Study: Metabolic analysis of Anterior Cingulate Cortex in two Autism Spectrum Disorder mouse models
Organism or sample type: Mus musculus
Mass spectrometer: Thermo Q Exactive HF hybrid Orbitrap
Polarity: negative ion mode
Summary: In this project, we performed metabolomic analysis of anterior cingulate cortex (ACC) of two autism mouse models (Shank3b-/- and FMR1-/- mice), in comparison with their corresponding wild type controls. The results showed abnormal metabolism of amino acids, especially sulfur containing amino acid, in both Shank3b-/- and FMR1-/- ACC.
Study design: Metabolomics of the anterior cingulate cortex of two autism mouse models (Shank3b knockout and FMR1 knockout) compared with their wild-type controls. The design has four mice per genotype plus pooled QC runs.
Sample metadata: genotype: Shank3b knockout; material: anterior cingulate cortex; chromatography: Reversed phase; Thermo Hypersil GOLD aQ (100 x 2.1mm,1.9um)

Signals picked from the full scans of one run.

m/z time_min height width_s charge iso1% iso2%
280.950 1.26 3.2e5 4 - - -
131.083 1.26 3.1e5 45 - - -
309.069 1.26 3.0e5 4 - - -
229.025 1.26 2.6e5 8 - - -
157.012 1.28 1.0e6 5 - - -
216.029 1.28 9.6e5 5 - - -
366.983 1.28 7.3e5 4 - - -
269.005 1.28 7.0e5 4 - - -
230.045 1.28 6.9e5 4 - - -
448.986 1.28 6.7e5 4 - - -
181.072 1.28 6.7e5 6 - - -
253.031 1.28 6.3e5 5 - - -
351.009 1.28 6.3e5 4 - - -
464.960 1.28 5.6e5 4 - - -
186.018 1.28 5.1e5 8 - - -
325.043 1.28 4.8e5 4 - - -
172.986 1.28 4.6e5 4 - - -
423.020 1.28 4.2e5 5 - - -
401.966 1.28 3.6e5 4 - - -
139.985 1.28 3.4e5 6 - - -
335.035 1.28 3.0e5 4 - - -
204.966 1.28 3.0e5 4 - - -
499.943 1.28 2.9e5 4 - - -
167.044 1.28 2.6e5 4 - - -
385.992 1.28 2.6e5 4 - - -
288.014 1.28 2.0e5 4 - - -
151.062 1.29 3.9e5 6 - - -
127.997 1.29 2.5e5 13 - - -
170.044 1.31 9.5e5 10 - - -
188.021 1.31 5.2e5 3 - - -
203.995 1.31 4.8e5 3 - - -
438.031 1.31 4.5e5 5 - - -
247.064 1.31 3.8e5 3 - - -
536.009 1.31 3.5e5 3 - - -
473.014 1.31 3.1e5 6 - - -
340.054 1.31 3.1e5 3 - - -
494.068 1.31 2.9e5 3 - - -
337.055 1.31 2.9e5 4 - - -
385.955 1.31 2.1e5 5 - - -
310.115 1.32 1.2e6 7 - - -
365.117 1.32 1.2e6 4 - - -
294.069 1.32 1.2e6 5 - - -
534.143 1.32 1.1e6 3 - - -
250.022 1.32 1.0e6 4 - - -
265.996 1.32 9.5e5 4 - - -
632.121 1.32 8.7e5 3 - - -
257.067 1.32 8.6e5 4 - - -
411.102 1.32 8.3e5 3 - - -
427.076 1.32 8.0e5 3 - - -
446.085 1.32 7.5e5 3 - - -
462.059 1.32 6.9e5 3 - - -
467.140 1.32 6.6e5 3 - - -
255.108 1.32 6.5e5 4 - - -
659.050 1.32 6.4e5 5 - - -
474.050 1.32 6.2e5 6 - - -
730.099 1.32 6.1e5 3 - - -
287.077 1.32 5.9e5 3 - - -
746.073 1.32 5.9e5 3 - - -
483.114 1.32 5.8e5 3 - - -
419.047 1.32 5.5e5 3 - - -
509.080 1.32 5.4e5 4 - - -
545.098 1.32 5.3e5 4 - - -
435.021 1.32 5.2e5 3 - - -
257.088 1.32 5.0e5 3 - - -
307.115 1.32 4.8e5 4 - - -
225.100 1.32 4.7e5 5 - - -
664.069 1.32 4.7e5 3 - - -
271.082 1.32 4.3e5 4 - - -
376.072 1.32 4.2e5 6 - - -
588.074 1.32 4.0e5 3 - - -
447.121 1.32 3.7e5 3 - - -
273.061 1.32 3.7e5 3 - - -
224.066 1.32 3.7e5 3 - - -
199.045 1.32 3.2e5 3 - - -
465.053 1.32 3.0e5 3 - - -
399.064 1.32 2.9e5 3 - - -
310.127 1.32 2.9e5 3 - - -
347.999 1.32 2.6e5 7 - - -
315.073 1.32 2.5e5 3 - - -
353.028 1.32 2.5e5 3 - - -
215.019 1.32 2.4e5 5 - - -
595.019 1.32 2.3e5 3 - - -
563.070 1.32 2.2e5 3 - - -
217.053 1.32 1.8e5 6 - - -
378.031 1.32 1.7e5 6 - - -
561.072 1.33 1.3e6 4 - - -
648.095 1.33 1.3e6 3 - - -
256.024 1.33 1.2e6 4 - - -
326.017 1.33 1.2e6 6 - - -
214.024 1.33 1.0e6 5 - - -
240.061 1.33 8.3e5 3 - - -
295.034 1.33 8.2e5 4 - - -
470.112 1.33 7.9e5 3 - - -
226.070 1.33 7.2e5 3 - - -
675.024 1.33 6.3e5 5 - - -
296.087 1.33 6.2e5 3 - - -
247.001 1.33 6.2e5 6 - - -
593.020 1.33 6.0e5 4 - - -
199.023 1.33 5.9e5 3 - - -
256.035 1.33 5.8e5 3 - - -
